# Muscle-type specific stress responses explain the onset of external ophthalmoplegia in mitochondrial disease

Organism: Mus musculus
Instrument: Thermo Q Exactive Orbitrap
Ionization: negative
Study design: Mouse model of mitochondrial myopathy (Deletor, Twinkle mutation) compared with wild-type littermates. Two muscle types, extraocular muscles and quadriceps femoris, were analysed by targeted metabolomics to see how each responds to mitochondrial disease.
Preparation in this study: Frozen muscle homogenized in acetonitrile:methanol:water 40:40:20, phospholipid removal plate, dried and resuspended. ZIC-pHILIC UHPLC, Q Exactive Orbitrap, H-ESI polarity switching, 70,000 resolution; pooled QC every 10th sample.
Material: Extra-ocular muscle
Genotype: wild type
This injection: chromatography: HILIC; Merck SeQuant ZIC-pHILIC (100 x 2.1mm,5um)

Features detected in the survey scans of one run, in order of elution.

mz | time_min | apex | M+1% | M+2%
793.075 | 10.62 | 1.2e6 | - | -
751.082 | 10.62 | 8.6e5 | - | -
134.047 | 10.62 | 3.9e5 | - | -
248.918 | 10.62 | 3.1e5 | - | -
60.980 | 10.64 | 5.7e6 | - | -
381.111 | 10.64 | 3.9e6 | 12 | -
197.022 | 10.64 | 3.7e5 | - | -
135.030 | 10.64 | 2.5e5 | - | -
543.041 | 10.66 | 4.2e6 | 15 | 21
171.006 | 10.66 | 2.1e6 | - | -
506.125 | 10.66 | 1.4e6 | - | -
670.054 | 10.66 | 6.2e5 | - | -
256.095 | 10.66 | 5.3e5 | - | -
624.068 | 10.68 | 6.2e6 | 17 | -
749.086 | 10.68 | 3.7e6 | 24 | -
418.027 | 10.68 | 2.6e6 | - | -
125.963 | 10.68 | 2.4e6 | - | -
93.973 | 10.68 | 1.8e6 | - | -
376.033 | 10.68 | 8.9e5 | - | -
123.000 | 10.68 | 6.4e5 | - | -
55.452 | 10.68 | 6.2e5 | - | -
811.592 | 10.68 | 4.2e5 | - | -
175.021 | 10.68 | 4.2e5 | - | -
683.666 | 10.68 | 3.7e5 | - | -
79.957 | 10.70 | 4.2e6 | - | -
125.005 | 10.70 | 2.5e6 | - | -
293.012 | 10.70 | 1.6e6 | - | -
169.993 | 10.70 | 5.6e5 | - | -
83.495 | 10.72 | 3.4e6 | - | -
124.045 | 10.72 | 2.7e6 | - | -
668.057 | 10.72 | 2.5e6 | 19 | -
550.068 | 10.72 | 3.5e5 | - | -
300.040 | 10.74 | 4.3e6 | 11 | -
662.103 | 10.74 | 1.2e6 | - | -
250.020 | 10.74 | 1.1e6 | - | -
156.013 | 10.74 | 3.9e5 | - | -
787.121 | 10.74 | 3.9e5 | - | -
91.649 | 10.74 | 2.9e5 | - | -
304.071 | 10.76 | 1.4e6 | - | -
111.947 | 10.76 | 8.3e5 | - | -
169.001 | 10.76 | 4.5e5 | - | -
385.063 | 10.76 | 4.4e5 | - | -
755.141 | 10.78 | 9.0e5 | - | -
351.057 | 10.78 | 7.4e5 | - | -
367.052 | 10.78 | 6.4e5 | - | -
681.124 | 10.78 | 4.6e5 | - | -
630.123 | 10.79 | 2.8e6 | 17 | -
174.017 | 10.79 | 2.5e6 | - | -
130.051 | 10.79 | 5.2e5 | - | -
115.040 | 10.79 | 4.5e5 | - | -
302.036 | 10.79 | 2.7e5 | - | -
505.106 | 10.81 | 4.7e6 | 18 | 15
79.957 | 10.81 | 2.6e6 | - | -
145.062 | 10.81 | 2.1e6 | - | -
556.106 | 10.81 | 6.1e5 | - | -
60.021 | 10.81 | 3.2e5 | - | -
103.041 | 10.81 | 2.5e5 | - | -
431.092 | 10.83 | 6.1e6 | 10 | 7
152.535 | 10.83 | 2.2e6 | - | -
145.051 | 10.83 | 1.1e6 | - | -
761.194 | 10.83 | 5.5e5 | - | -
316.035 | 10.83 | 4.8e5 | - | -
115.004 | 10.83 | 2.5e5 | - | -
511.161 | 10.85 | 5.3e6 | 13 | -
636.178 | 10.85 | 2.1e6 | 31 | 21
380.092 | 10.85 | 1.7e6 | - | -
123.970 | 10.85 | 1.3e6 | - | -
263.009 | 10.85 | 5.7e5 | - | -
59.985 | 10.85 | 2.5e5 | - | -
124.004 | 10.87 | 1.4e6 | - | -
131.001 | 10.87 | 8.5e5 | - | -
111.009 | 10.87 | 2.9e5 | - | -
255.077 | 10.89 | 3.9e6 | - | -
188.057 | 10.89 | 1.0e6 | - | -
124.045 | 10.89 | 8.0e5 | - | -
642.232 | 10.89 | 6.7e5 | - | -
693.233 | 10.89 | 4.9e5 | - | -
353.096 | 10.89 | 4.0e5 | - | -
387.164 | 10.89 | 3.1e5 | - | -
517.216 | 10.91 | 1.7e6 | 24 | -
568.216 | 10.91 | 6.7e5 | - | -
173.009 | 10.91 | 5.7e5 | - | -
773.304 | 10.91 | 4.4e5 | - | -
59.025 | 10.91 | 2.6e5 | - | -
392.201 | 10.93 | 6.0e6 | 17 | -
161.046 | 10.93 | 4.2e6 | 9 | -
195.051 | 10.93 | 2.6e6 | - | -
654.342 | 10.93 | 1.3e6 | 33 | -
121.041 | 10.93 | 1.1e6 | - | -
310.126 | 10.95 | 2.7e6 | - | -
648.287 | 10.95 | 1.4e6 | 23 | -
523.270 | 10.95 | 1.4e6 | - | -
779.359 | 10.95 | 1.1e6 | 31 | -
228.081 | 10.95 | 1.1e6 | - | -
131.059 | 10.95 | 1.1e6 | - | -
119.035 | 10.95 | 5.1e5 | - | -
359.151 | 10.95 | 4.3e5 | - | -
125.018 | 10.97 | 1.1e6 | - | -
538.269 | 10.97 | 1.1e6 | - | -
669.341 | 10.97 | 8.6e5 | - | -
